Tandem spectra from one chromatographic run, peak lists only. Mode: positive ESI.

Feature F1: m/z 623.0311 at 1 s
{287.9448, 62}
{289.9425, 94}
{290.9280, 51}
{331.9537, 147}
{351.9605, 88}
{393.9717, 272}
{395.9599, 50}
{413.9760, 149}
{415.9727, 144}
{455.9868, 217}
{457.9865, 83}
{475.9930, 260}
{477.9905, 418}
{540.0071, 1000}
{541.0089, 122}
{558.0183, 385}
{559.0222, 53}
{623.0347, 914}

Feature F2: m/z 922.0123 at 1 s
{478.7648, 45}
{677.9785, 39}
{922.0129, 1000}

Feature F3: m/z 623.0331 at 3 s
{269.9377, 46}
{287.9499, 52}
{289.9404, 79}
{290.9272, 47}
{331.9561, 120}
{351.9588, 85}
{353.9558, 52}
{393.9691, 256}
{413.9740, 150}
{415.9720, 155}
{455.9886, 190}
{457.9860, 48}
{475.9940, 242}
{477.9878, 383}
{540.0053, 1000}
{541.0065, 117}
{558.0121, 346}
{623.0321, 935}

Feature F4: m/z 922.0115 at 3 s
{239.1268, 36}
{266.9766, 41}
{806.9488, 39}
{922.0209, 1000}

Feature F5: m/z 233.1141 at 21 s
{99.0932, 111}
{110.0276, 106}
{110.0726, 1000}
{118.0877, 78}
{121.0435, 138}
{124.0592, 80}
{128.0737, 91}
{136.0656, 145}
{137.0682, 94}
{142.0790, 97}
{149.0754, 83}
{152.0700, 324}
{154.0693, 75}
{162.1016, 130}
{173.0896, 123}
{178.0497, 96}
{198.0701, 88}
{207.1178, 127}

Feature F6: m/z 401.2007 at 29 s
{137.0468, 115}
{142.0851, 27}
{152.0744, 28}
{169.0961, 68}
{185.0900, 161}
{187.1080, 1000}
{188.1108, 84}
{189.1097, 28}
{196.0675, 25}
{198.0838, 23}
{212.1019, 27}
{213.0840, 32}
{215.1024, 37}
{215.1425, 22}
{217.1148, 27}
{267.0998, 42}
{268.1030, 27}
{302.1331, 48}

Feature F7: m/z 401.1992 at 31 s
{122.0637, 29}
{137.0434, 29}
{143.1188, 36}
{152.0508, 37}
{169.0977, 28}
{185.0948, 177}
{187.0681, 53}
{187.1071, 1000}
{188.1125, 115}
{189.1116, 33}
{212.1053, 34}
{213.0872, 101}
{215.1052, 63}
{225.0781, 34}
{231.0958, 30}
{267.0891, 41}
{268.1012, 49}
{302.1203, 34}

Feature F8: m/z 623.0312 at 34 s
{287.9492, 62}
{289.9451, 95}
{290.9298, 88}
{331.9550, 95}
{351.9606, 100}
{353.9536, 51}
{393.9693, 197}
{413.9745, 142}
{415.9739, 153}
{455.9898, 197}
{457.9828, 79}
{475.9910, 225}
{477.9899, 388}
{478.9899, 64}
{540.0067, 970}
{541.0113, 122}
{558.0150, 349}
{623.0354, 1000}

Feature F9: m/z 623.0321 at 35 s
{269.9395, 50}
{289.9403, 78}
{331.9522, 117}
{351.9625, 116}
{353.9572, 52}
{393.9709, 257}
{395.9686, 63}
{413.9782, 174}
{415.9709, 159}
{455.9849, 216}
{457.9851, 74}
{475.9943, 211}
{477.9903, 384}
{540.0073, 1000}
{541.0092, 126}
{558.0154, 269}
{559.0176, 55}
{623.0325, 937}

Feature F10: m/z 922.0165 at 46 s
{174.0423, 72}
{216.9891, 51}
{235.0912, 52}
{244.0658, 51}
{252.0737, 62}
{269.1356, 48}
{297.1253, 108}
{320.1668, 46}
{479.1124, 48}
{548.0469, 46}
{654.0214, 52}
{855.6852, 52}
{922.0077, 1000}

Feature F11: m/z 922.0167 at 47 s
{143.1181, 51}
{152.0538, 70}
{188.0673, 97}
{241.1361, 51}
{297.1408, 104}
{298.1447, 72}
{304.1355, 62}
{312.1862, 64}
{382.1570, 49}
{384.1296, 59}
{425.0661, 51}
{526.0365, 72}
{922.0208, 1000}

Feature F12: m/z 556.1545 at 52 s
{136.0257, 172}
{136.0632, 1000}
{137.0411, 118}
{137.0813, 60}
{153.0712, 107}
{159.0262, 78}
{187.1080, 65}
{206.1193, 69}
{207.0677, 73}
{216.1020, 61}
{225.0705, 76}
{226.0228, 59}
{229.1214, 70}
{229.1416, 91}
{231.0436, 61}
{285.1310, 77}
{328.0807, 81}
{386.0342, 64}

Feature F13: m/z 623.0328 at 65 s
{287.9508, 50}
{289.9409, 95}
{329.9535, 45}
{331.9560, 113}
{351.9586, 93}
{393.9681, 237}
{413.9748, 148}
{415.9724, 130}
{455.9899, 185}
{457.9840, 56}
{475.9945, 233}
{477.9875, 388}
{478.9869, 56}
{540.0065, 1000}
{541.0077, 102}
{558.0148, 290}
{559.0215, 45}
{623.0330, 880}

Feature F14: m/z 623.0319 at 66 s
{287.9492, 76}
{289.9444, 78}
{329.9610, 51}
{331.9546, 124}
{351.9583, 95}
{373.9631, 49}
{393.9718, 239}
{413.9767, 146}
{415.9745, 156}
{455.9865, 221}
{457.9844, 84}
{475.9941, 262}
{477.9890, 371}
{478.9894, 63}
{540.0056, 1000}
{541.0096, 98}
{558.0157, 327}
{623.0316, 896}

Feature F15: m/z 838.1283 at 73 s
{144.0830, 231}
{173.1146, 26}
{217.0974, 194}
{218.0983, 61}
{420.0380, 23}
{621.9303, 79}
{622.0280, 1000}
{622.9578, 38}
{623.0026, 65}
{623.0383, 90}

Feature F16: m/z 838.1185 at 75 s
{144.0503, 26}
{144.0798, 285}
{145.0795, 51}
{217.0984, 303}
{218.1063, 37}
{540.0007, 22}
{621.7607, 22}
{621.9095, 52}
{622.0315, 1000}
{623.0350, 156}

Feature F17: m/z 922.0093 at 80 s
{186.0888, 52}
{298.1167, 71}
{299.1065, 52}
{409.1135, 52}
{476.1682, 53}
{513.0076, 55}
{524.1428, 52}
{546.1350, 63}
{922.0134, 1000}

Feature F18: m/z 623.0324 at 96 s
{287.9455, 45}
{289.9443, 67}
{329.9584, 63}
{331.9534, 149}
{349.9663, 45}
{351.9622, 83}
{353.9537, 51}
{393.9720, 223}
{413.9756, 181}
{415.9742, 135}
{455.9865, 167}
{457.9831, 64}
{475.9946, 243}
{477.9875, 376}
{540.0059, 1000}
{541.0104, 110}
{558.0176, 327}
{623.0314, 880}

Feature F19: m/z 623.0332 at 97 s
{289.9429, 70}
{329.9577, 47}
{331.9550, 119}
{351.9619, 72}
{353.9533, 49}
{373.9638, 49}
{393.9715, 226}
{413.9784, 136}
{415.9746, 140}
{455.9891, 203}
{457.9810, 81}
{475.9925, 226}
{477.9852, 397}
{540.0051, 1000}
{541.0047, 102}
{558.0159, 320}
{559.0228, 58}
{623.0321, 855}

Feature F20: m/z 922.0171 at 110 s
{498.2350, 40}
{622.0430, 47}
{644.0038, 96}
{648.0726, 42}
{789.9684, 80}
{920.1057, 44}
{922.0151, 1000}

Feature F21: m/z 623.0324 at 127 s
{287.9484, 57}
{289.9408, 72}
{291.9403, 67}
{329.9591, 58}
{331.9561, 126}
{351.9564, 93}
{353.9543, 65}
{373.9660, 57}
{393.9710, 274}
{413.9800, 192}
{415.9733, 179}
{455.9915, 243}
{475.9938, 238}
{477.9892, 429}
{540.0042, 1000}
{541.0037, 124}
{558.0167, 330}
{623.0316, 974}

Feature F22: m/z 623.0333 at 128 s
{269.9344, 67}
{274.9348, 49}
{289.9445, 91}
{331.9552, 169}
{351.9594, 99}
{353.9538, 64}
{393.9713, 247}
{413.9749, 158}
{415.9728, 151}
{455.9886, 202}
{457.9839, 86}
{475.9935, 246}
{477.9896, 394}
{478.9799, 65}
{540.0054, 1000}
{541.0073, 121}
{558.0167, 341}
{623.0325, 842}

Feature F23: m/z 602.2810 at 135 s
{145.0655, 104}
{155.0859, 120}
{156.0700, 68}
{196.0502, 63}
{198.1151, 54}
{212.0905, 68}
{229.1537, 1000}
{230.1612, 116}
{240.0244, 57}
{240.0946, 54}
{254.0655, 69}
{264.0895, 106}
{286.1481, 78}
{286.1796, 194}
{293.0797, 67}
{297.1838, 79}
{299.1238, 100}
{357.1185, 58}

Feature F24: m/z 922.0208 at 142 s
{116.0720, 51}
{287.0941, 50}
{305.1756, 50}
{372.1905, 50}
{551.2445, 53}
{764.1640, 53}
{922.0184, 1000}

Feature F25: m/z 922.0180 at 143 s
{107.0857, 44}
{138.0520, 52}
{216.1065, 47}
{281.1515, 45}
{301.1605, 54}
{431.2015, 56}
{434.2100, 54}
{436.1606, 66}
{591.0911, 48}
{622.0119, 48}
{624.5559, 42}
{749.1570, 48}
{922.0139, 1000}

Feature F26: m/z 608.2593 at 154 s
{171.1106, 60}
{175.0905, 88}
{179.0934, 71}
{199.1110, 113}
{235.1113, 495}
{236.1113, 163}
{245.1113, 1000}
{246.1239, 156}
{263.1017, 141}
{302.1375, 60}
{305.1434, 60}
{318.1268, 60}
{346.1491, 92}
{364.0605, 63}
{364.1562, 88}
{421.1966, 71}
{493.1423, 79}
{606.2433, 138}

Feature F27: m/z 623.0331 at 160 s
{289.9471, 76}
{290.9294, 50}
{331.9557, 142}
{351.9578, 97}
{353.9555, 58}
{373.9686, 51}
{393.9704, 274}
{413.9811, 134}
{415.9724, 123}
{455.9853, 194}
{457.9842, 80}
{475.9941, 240}
{477.9908, 326}
{478.9879, 53}
{540.0055, 1000}
{541.0089, 94}
{558.0167, 306}
{623.0323, 751}

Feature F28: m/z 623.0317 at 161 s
{287.9475, 57}
{289.9438, 76}
{331.9530, 102}
{351.9569, 91}
{373.9628, 50}
{393.9701, 191}
{395.9644, 47}
{413.9761, 141}
{415.9727, 138}
{455.9857, 164}
{457.9889, 54}
{475.9930, 247}
{477.9878, 411}
{478.9869, 62}
{540.0059, 1000}
{541.0117, 121}
{558.0176, 328}
{623.0314, 924}

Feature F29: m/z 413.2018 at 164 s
{112.0518, 53}
{114.0429, 75}
{114.0669, 275}
{148.0750, 53}
{166.0538, 75}
{169.1359, 100}
{171.1554, 122}
{212.1034, 1000}
{213.1089, 133}
{229.1609, 99}
{243.0870, 71}
{249.1162, 109}
{252.1411, 57}
{269.1572, 55}
{315.1719, 146}
{353.1719, 54}
{370.1268, 86}
{395.1783, 56}

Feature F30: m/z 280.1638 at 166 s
{108.0474, 173}
{110.0701, 84}
{120.0827, 177}
{122.0654, 54}
{124.0877, 208}
{149.0695, 79}
{155.9804, 41}
{156.0118, 119}
{166.0867, 51}
{167.0831, 1000}
{168.0854, 130}
{191.0897, 45}
{197.1203, 51}
{204.0441, 303}
{213.1074, 112}
{233.1362, 48}
{234.1754, 54}
{235.1512, 43}

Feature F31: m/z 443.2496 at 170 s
{120.0822, 117}
{128.0824, 101}
{142.0544, 68}
{171.1526, 94}
{183.1478, 79}
{185.1685, 106}
{187.1085, 523}
{188.1073, 72}
{194.1365, 91}
{196.0647, 76}
{211.1039, 68}
{215.1088, 77}
{215.1372, 169}
{217.1247, 97}
{229.1577, 1000}
{230.1534, 160}
{237.0962, 74}
{279.1130, 68}

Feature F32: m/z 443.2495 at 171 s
{127.0878, 115}
{136.0753, 48}
{142.0882, 109}
{169.0940, 50}
{183.1476, 111}
{186.1273, 61}
{187.1086, 431}
{188.1145, 47}
{189.1081, 61}
{201.1250, 68}
{211.1450, 63}
{215.1364, 85}
{229.1553, 1000}
{230.1591, 60}
{234.1270, 47}
{239.1361, 44}
{279.1061, 40}
{350.1346, 45}

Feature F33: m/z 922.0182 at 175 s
{215.0924, 50}
{220.1076, 61}
{299.1076, 69}
{302.2079, 67}
{330.1357, 47}
{341.0536, 48}
{361.1490, 51}
{408.1975, 63}
{529.3181, 50}
{556.2578, 52}
{588.4729, 49}
{676.3367, 50}
{686.2020, 48}
{789.9826, 75}
{808.4046, 46}
{824.1494, 47}
{922.0201, 1000}

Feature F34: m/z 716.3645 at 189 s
{101.0665, 64}
{169.1333, 54}
{208.1024, 51}
{209.0790, 95}
{215.1385, 1000}
{216.1423, 116}
{228.1302, 146}
{245.1066, 49}
{247.1074, 61}
{275.1105, 62}
{325.1870, 88}
{326.1766, 63}
{344.1790, 59}
{374.1649, 191}
{375.1801, 91}
{391.1930, 58}
{392.1996, 61}
{502.2329, 57}

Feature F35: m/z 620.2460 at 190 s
{204.9755, 49}
{289.9401, 73}
{291.9449, 68}
{329.9599, 49}
{331.9529, 112}
{333.9456, 49}
{351.9586, 100}
{353.9576, 71}
{393.9717, 203}
{413.9751, 168}
{415.9733, 127}
{455.9862, 198}
{457.9864, 64}
{475.9947, 231}
{477.9927, 381}
{540.0058, 1000}
{541.0081, 99}
{558.0159, 340}

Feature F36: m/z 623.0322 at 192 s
{289.9444, 72}
{331.9530, 151}
{333.9518, 58}
{351.9574, 86}
{353.9627, 56}
{393.9712, 296}
{395.9609, 59}
{413.9751, 180}
{415.9707, 132}
{455.9871, 206}
{457.9828, 98}
{475.9965, 231}
{477.9884, 374}
{478.9916, 64}
{540.0062, 1000}
{541.0091, 121}
{558.0150, 338}
{623.0316, 836}

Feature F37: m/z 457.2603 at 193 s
{120.0809, 46}
{156.1022, 41}
{166.0864, 27}
{167.0905, 20}
{183.1117, 48}
{183.1517, 98}
{184.0982, 24}
{187.1068, 22}
{188.1114, 23}
{200.1389, 31}
{201.1213, 596}
{201.1694, 21}
{202.1275, 98}
{211.1409, 21}
{229.1536, 1000}
{230.1559, 123}
{231.1566, 35}
{241.0863, 20}

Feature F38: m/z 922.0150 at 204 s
{197.0236, 48}
{320.0795, 68}
{331.9924, 61}
{388.1331, 56}
{523.2855, 54}
{602.0795, 48}
{644.0112, 54}
{789.9536, 50}
{892.3564, 47}
{922.0105, 1000}

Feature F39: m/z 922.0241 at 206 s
{110.0724, 57}
{163.0650, 51}
{175.0645, 58}
{204.0883, 68}
{296.1604, 80}
{301.1226, 55}
{304.1231, 62}
{382.0614, 50}
{391.2164, 53}
{420.2035, 60}
{479.1896, 61}
{630.1984, 60}
{655.3010, 54}
{680.2042, 56}
{770.2922, 50}
{789.9855, 89}
{919.2683, 53}
{922.0237, 1000}

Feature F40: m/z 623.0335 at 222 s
{274.9335, 50}
{289.9411, 49}
{290.9270, 48}
{331.9557, 132}
{351.9603, 91}
{353.9574, 54}
{393.9708, 227}
{413.9759, 162}
{415.9736, 142}
{455.9886, 184}
{457.9827, 75}
{475.9919, 209}
{477.9896, 384}
{478.9922, 51}
{540.0073, 1000}
{541.0017, 101}
{558.0161, 342}
{623.0317, 822}

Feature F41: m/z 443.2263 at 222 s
{170.0930, 51}
{195.1075, 50}
{196.0251, 52}
{199.0907, 64}
{242.0034, 75}
{265.1764, 469}
{266.1754, 179}
{267.1938, 1000}
{268.1650, 59}
{268.1959, 169}
{271.1132, 54}
{340.2624, 50}
{342.1634, 50}
{391.1850, 50}
{400.0688, 81}
{400.1057, 55}
{402.1200, 67}
{432.1772, 52}

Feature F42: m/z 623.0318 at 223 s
{287.9486, 66}
{289.9398, 101}
{331.9521, 135}
{351.9558, 96}
{353.9537, 66}
{373.9654, 55}
{393.9719, 236}
{413.9787, 198}
{415.9738, 155}
{455.9871, 199}
{457.9813, 79}
{475.9946, 315}
{477.9893, 418}
{478.9950, 58}
{540.0045, 1000}
{541.0096, 152}
{558.0157, 365}
{623.0330, 876}

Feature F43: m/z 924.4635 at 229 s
{163.0892, 62}
{185.1679, 110}
{213.1545, 97}
{246.1420, 80}
{303.1125, 65}
{327.2032, 70}
{513.2582, 79}
{529.2436, 115}
{529.2836, 129}
{570.2332, 95}
{601.2366, 68}
{812.4128, 70}
{813.4210, 70}
{816.9811, 79}
{921.8288, 67}
{922.0021, 1000}
{922.2843, 74}
{922.8631, 96}

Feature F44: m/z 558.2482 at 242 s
{140.0748, 33}
{148.0078, 21}
{152.0577, 24}
{190.9782, 23}
{192.1402, 23}
{225.1053, 23}
{266.0812, 27}
{267.1689, 22}
{326.0614, 20}
{337.1247, 24}
{385.0786, 20}
{412.2277, 21}
{462.3305, 23}
{522.2065, 24}
{537.2662, 21}
{556.2198, 32}
{556.2576, 28}
{558.2468, 1000}

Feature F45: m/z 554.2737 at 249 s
{104.1069, 91}
{147.9986, 85}
{184.0719, 465}
{239.0013, 86}
{305.1598, 99}
{393.2183, 100}
{393.2559, 96}
{429.1526, 283}
{429.2563, 115}
{431.1527, 227}
{432.1561, 96}
{455.3164, 140}
{456.3063, 96}
{482.2242, 96}
{498.2016, 148}
{518.2469, 86}
{534.2137, 240}
{552.2248, 1000}

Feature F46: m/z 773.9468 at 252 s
{319.2401, 28}
{337.2513, 151}
{338.2538, 40}
{462.2663, 1000}
{463.2699, 311}
{464.2670, 94}
{480.2768, 443}
{481.2803, 126}
{482.2776, 43}
{498.2876, 267}
{499.2899, 89}
{500.2893, 27}
{516.2982, 106}
{517.2993, 37}

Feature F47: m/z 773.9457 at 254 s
{319.2418, 29}
{337.2517, 160}
{338.2542, 46}
{462.2656, 1000}
{463.2697, 301}
{464.2679, 90}
{480.2765, 427}
{481.2803, 139}
{482.2780, 44}
{498.2866, 271}
{499.2899, 87}
{500.2907, 28}
{516.2980, 100}
{517.3032, 34}

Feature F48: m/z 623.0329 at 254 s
{287.9482, 57}
{289.9438, 80}
{331.9552, 120}
{351.9577, 101}
{373.9636, 49}
{393.9716, 222}
{395.9694, 70}
{413.9771, 158}
{415.9714, 149}
{455.9883, 190}
{457.9837, 64}
{475.9944, 232}
{477.9890, 399}
{478.9823, 51}
{540.0060, 1000}
{541.0096, 134}
{558.0166, 347}
{623.0323, 925}

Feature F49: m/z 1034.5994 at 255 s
{337.2514, 132}
{338.2559, 38}
{462.2660, 1000}
{463.2689, 318}
{464.2682, 100}
{465.2690, 21}
{480.2761, 485}
{481.2803, 164}
{482.2773, 47}
{498.2863, 300}
{499.2907, 96}
{500.2896, 31}
{516.2964, 105}
{517.3013, 34}
{1031.5928, 52}
{1032.5959, 34}

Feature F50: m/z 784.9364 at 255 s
{337.2511, 175}
{338.2543, 61}
{413.2664, 85}
{462.2645, 799}
{463.2710, 265}
{464.2655, 67}
{480.2754, 344}
{481.2772, 120}
{482.2803, 43}
{498.2877, 178}
{499.2862, 51}
{502.2608, 73}
{516.2975, 70}
{520.2685, 207}
{521.2693, 48}
{538.2808, 1000}
{539.2819, 268}
{540.2820, 101}

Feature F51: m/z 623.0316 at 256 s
{289.9419, 71}
{290.9300, 48}
{291.9362, 51}
{331.9531, 136}
{351.9620, 101}
{353.9579, 55}
{393.9692, 239}
{413.9762, 144}
{415.9706, 144}
{455.9860, 200}
{457.9835, 71}
{475.9931, 263}
{477.9894, 389}
{478.9858, 49}
{540.0056, 1000}
{541.0054, 129}
{558.0165, 348}
{623.0315, 868}

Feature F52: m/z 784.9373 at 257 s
{337.2538, 181}
{338.2529, 49}
{413.2662, 118}
{462.2648, 969}
{463.2689, 261}
{464.2609, 96}
{480.2775, 450}
{481.2805, 142}
{484.2445, 56}
{498.2890, 229}
{499.2908, 66}
{502.2545, 96}
{516.2972, 77}
{520.2710, 240}
{521.2684, 106}
{538.2802, 1000}
{539.2852, 352}
{540.2851, 95}

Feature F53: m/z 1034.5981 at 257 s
{319.2404, 20}
{337.2514, 134}
{338.2553, 44}
{462.2654, 1000}
{463.2691, 335}
{464.2662, 103}
{465.2671, 20}
{480.2758, 489}
{481.2802, 158}
{482.2773, 54}
{498.2865, 288}
{499.2892, 91}
{500.2881, 36}
{516.2972, 106}
{517.2986, 35}
{1031.5908, 38}
{1032.5917, 29}

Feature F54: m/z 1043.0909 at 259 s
{462.2672, 605}
{463.2773, 184}
{478.2431, 106}
{480.2761, 410}
{481.2643, 126}
{482.2990, 85}
{498.2283, 158}
{498.2852, 631}
{499.2964, 151}
{500.2906, 104}
{516.2964, 403}
{538.2834, 1000}
{539.2322, 107}
{539.2827, 349}
{560.2765, 97}
{1031.5996, 385}
{1032.6085, 171}
{1033.6025, 124}

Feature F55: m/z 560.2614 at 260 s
{160.0862, 14}
{317.2295, 18}
{319.2376, 17}
{337.1995, 16}
{337.2563, 25}
{436.3221, 26}
{480.3566, 25}
{523.1977, 17}
{536.2041, 21}
{540.2361, 14}
{543.3927, 14}
{554.2477, 28}
{555.2513, 21}
{557.2233, 40}
{557.3475, 17}
{558.2453, 59}
{558.3749, 15}
{560.2614, 1000}

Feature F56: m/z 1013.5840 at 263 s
{319.2460, 46}
{337.2503, 165}
{338.2565, 52}
{462.2672, 1000}
{463.2674, 262}
{464.2690, 85}
{480.2803, 450}
{481.2812, 132}
{482.2826, 53}
{498.2892, 237}
{499.2880, 57}
{500.2921, 26}
{516.3008, 35}
{517.2997, 23}
{520.2670, 176}
{521.2733, 39}
{538.2762, 20}

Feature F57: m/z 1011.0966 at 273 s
{462.2646, 29}
{464.2812, 1000}
{465.2866, 276}
{466.2853, 88}
{482.2919, 387}
{483.2966, 122}
{484.2956, 53}
{486.2630, 41}
{500.3027, 158}
{501.3063, 40}
{504.2773, 97}
{505.2751, 32}
{522.2864, 994}
{523.2885, 323}
{524.2902, 103}
{999.6141, 92}
{1000.6113, 54}
{1001.6022, 32}

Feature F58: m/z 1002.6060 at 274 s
{339.2674, 25}
{464.2812, 1000}
{465.2841, 322}
{466.2824, 94}
{467.2832, 20}
{482.2916, 141}
{483.2950, 45}
{500.3011, 29}

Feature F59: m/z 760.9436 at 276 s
{148.0066, 46}
{208.0633, 23}
{339.2635, 26}
{464.2805, 1000}
{465.2848, 301}
{466.2813, 81}
{467.2805, 21}
{482.2905, 105}
{483.2947, 43}
{486.2642, 277}
{487.2698, 93}
{504.2756, 267}
{505.2788, 70}
{506.2772, 26}
{522.2841, 590}
{523.2883, 204}
{524.2889, 68}

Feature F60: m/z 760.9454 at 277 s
{148.0032, 46}
{208.0651, 30}
{339.2697, 29}
{464.2824, 1000}
{465.2847, 352}
{466.2841, 91}
{482.2935, 129}
{483.2966, 43}
{486.2646, 250}
{487.2665, 95}
{488.2630, 30}
{504.2783, 309}
{505.2740, 74}
{506.2771, 29}
{522.2851, 577}
{523.2901, 174}
{524.2932, 51}

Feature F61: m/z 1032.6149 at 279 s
{399.3245, 125}
{400.3293, 49}
{417.3347, 165}
{418.3394, 54}
{464.2818, 1000}
{465.2861, 308}
{466.2849, 89}
{479.2881, 25}
{482.2917, 228}
{483.2950, 63}
{484.2959, 23}
{497.2926, 46}
{500.3027, 83}
{501.3087, 25}

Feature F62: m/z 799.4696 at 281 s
{399.3244, 812}
{400.3280, 249}
{401.3311, 42}
{417.3340, 1000}
{418.3379, 288}
{419.3396, 55}
{435.3458, 60}
{436.3500, 20}
{479.2815, 150}
{480.2849, 48}
{497.2911, 296}
{498.2950, 104}
{499.2932, 30}
{515.3051, 65}
{533.3098, 53}
{534.3116, 23}

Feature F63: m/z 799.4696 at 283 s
{399.3242, 787}
{400.3289, 245}
{401.3307, 33}
{417.3349, 1000}
{418.3380, 297}
{419.3385, 49}
{435.3445, 56}
{479.2804, 156}
{480.2850, 54}
{497.2933, 306}
{498.2933, 86}
{499.2943, 33}
{515.3024, 55}
{516.3084, 23}
{533.3112, 62}
{534.3193, 21}

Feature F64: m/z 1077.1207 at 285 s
{399.3247, 517}
{417.3350, 1000}
{418.3350, 298}
{457.3279, 271}
{470.3835, 147}
{475.3377, 478}
{479.2832, 305}
{497.2925, 765}
{498.2962, 181}
{515.3071, 247}
{533.3145, 355}
{550.3472, 177}
{555.2937, 520}
{556.2961, 140}
{985.6693, 338}
{986.6671, 209}
{1007.6494, 367}
{1008.6569, 300}

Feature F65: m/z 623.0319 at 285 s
{289.9432, 82}
{291.9391, 51}
{329.9593, 53}
{331.9529, 142}
{351.9603, 92}
{353.9529, 59}
{393.9705, 262}
{413.9756, 146}
{415.9699, 147}
{455.9870, 207}
{457.9839, 57}
{475.9927, 240}
{477.9891, 387}
{478.9836, 59}
{540.0056, 1000}
{541.0078, 115}
{558.0164, 335}
{623.0317, 931}

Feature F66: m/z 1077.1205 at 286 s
{399.3240, 419}
{400.3278, 172}
{417.3360, 1000}
{418.3405, 329}
{457.3284, 269}
{475.3400, 573}
{479.2830, 293}
{497.2904, 727}
{498.2994, 243}
{515.3041, 203}
{533.3154, 395}
{550.3455, 147}
{555.2977, 549}
{556.2882, 188}
{985.6784, 302}
{986.6700, 189}
{1007.6493, 404}
{1008.6537, 225}

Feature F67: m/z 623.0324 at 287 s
{289.9446, 77}
{331.9536, 123}
{351.9604, 100}
{353.9551, 50}
{393.9699, 219}
{395.9712, 46}
{413.9757, 143}
{415.9721, 143}
{455.9878, 212}
{457.9839, 73}
{475.9942, 251}
{477.9897, 398}
{478.9854, 48}
{540.0068, 998}
{541.0081, 120}
{558.0164, 326}
{559.0201, 51}
{623.0312, 1000}

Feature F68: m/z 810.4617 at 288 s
{399.3245, 831}
{400.3277, 206}
{417.3347, 1000}
{418.3411, 296}
{435.3375, 64}
{457.3243, 460}
{458.3262, 136}
{470.3825, 117}
{475.3364, 937}
{476.3427, 254}
{477.3472, 73}
{479.2804, 155}
{497.2947, 299}
{498.2912, 110}
{515.3044, 63}
{533.3177, 98}
{555.2968, 339}
{556.3036, 128}

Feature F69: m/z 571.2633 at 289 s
{176.1570, 10}
{219.1719, 9}
{453.2603, 9}
{455.2639, 10}
{457.3379, 35}
{473.2596, 15}
{473.2958, 20}
{475.3344, 148}
{476.3426, 44}
{477.3516, 12}
{491.2733, 15}
{517.2296, 21}
{533.2220, 9}
{535.2341, 29}
{553.2489, 135}
{554.2606, 39}
{569.2440, 8}
{571.2621, 1000}

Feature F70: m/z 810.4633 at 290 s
{399.3199, 821}
{400.3309, 235}
{417.3387, 862}
{418.3394, 316}
{419.3427, 60}
{457.3359, 353}
{458.3324, 93}
{470.3824, 94}
{475.3384, 1000}
{476.3393, 258}
{479.2760, 144}
{480.2784, 62}
{497.2874, 332}
{498.2689, 79}
{515.2998, 64}
{533.3172, 59}
{555.2974, 310}
{556.3026, 102}

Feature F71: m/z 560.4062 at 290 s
{114.0704, 38}
{213.1690, 38}
{253.1953, 40}
{385.2969, 59}
{474.3486, 91}
{475.3376, 181}
{476.3507, 95}
{477.3439, 134}
{478.3526, 49}
{492.3550, 174}
{493.3661, 65}
{510.3680, 175}
{511.3656, 66}
{528.2824, 59}
{528.3785, 975}
{529.3818, 359}
{530.3837, 65}
{560.4050, 1000}

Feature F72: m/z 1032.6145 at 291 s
{149.1281, 25}
{288.1312, 27}
{339.2671, 34}
{399.3292, 130}
{400.3395, 28}
{417.3348, 168}
{418.3331, 53}
{464.2818, 1000}
{465.2789, 332}
{466.2779, 107}
{475.3504, 32}
{479.2732, 29}
{482.2170, 37}
{482.2911, 218}
{483.2819, 70}
{484.2925, 26}
{497.2859, 45}
{500.2963, 55}

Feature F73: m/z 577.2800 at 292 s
{109.1021, 11}
{142.9402, 103}
{381.3194, 24}
{461.2725, 12}
{461.3075, 30}
{462.2923, 14}
{475.3442, 21}
{477.3431, 18}
{524.2696, 14}
{528.3830, 16}
{538.2549, 28}
{539.2206, 12}
{543.3035, 11}
{571.2505, 26}
{574.2762, 18}
{574.4040, 14}
{575.2389, 21}
{577.2790, 1000}

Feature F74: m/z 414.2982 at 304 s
{145.1015, 36}
{147.1196, 55}
{149.1291, 29}
{159.1144, 37}
{159.1413, 25}
{161.1332, 63}
{175.1171, 29}
{175.1496, 53}
{180.1393, 37}
{189.1320, 26}
{199.1264, 26}
{199.1526, 39}
{201.1649, 44}
{215.1749, 43}
{241.2038, 35}
{356.3112, 28}
{399.3316, 38}
{414.2946, 1000}

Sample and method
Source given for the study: animalia
Acquired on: maXis
Preparation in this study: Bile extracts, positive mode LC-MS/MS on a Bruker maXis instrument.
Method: positive mode LC-MS/MS, maXis
Material: bile
Dataset: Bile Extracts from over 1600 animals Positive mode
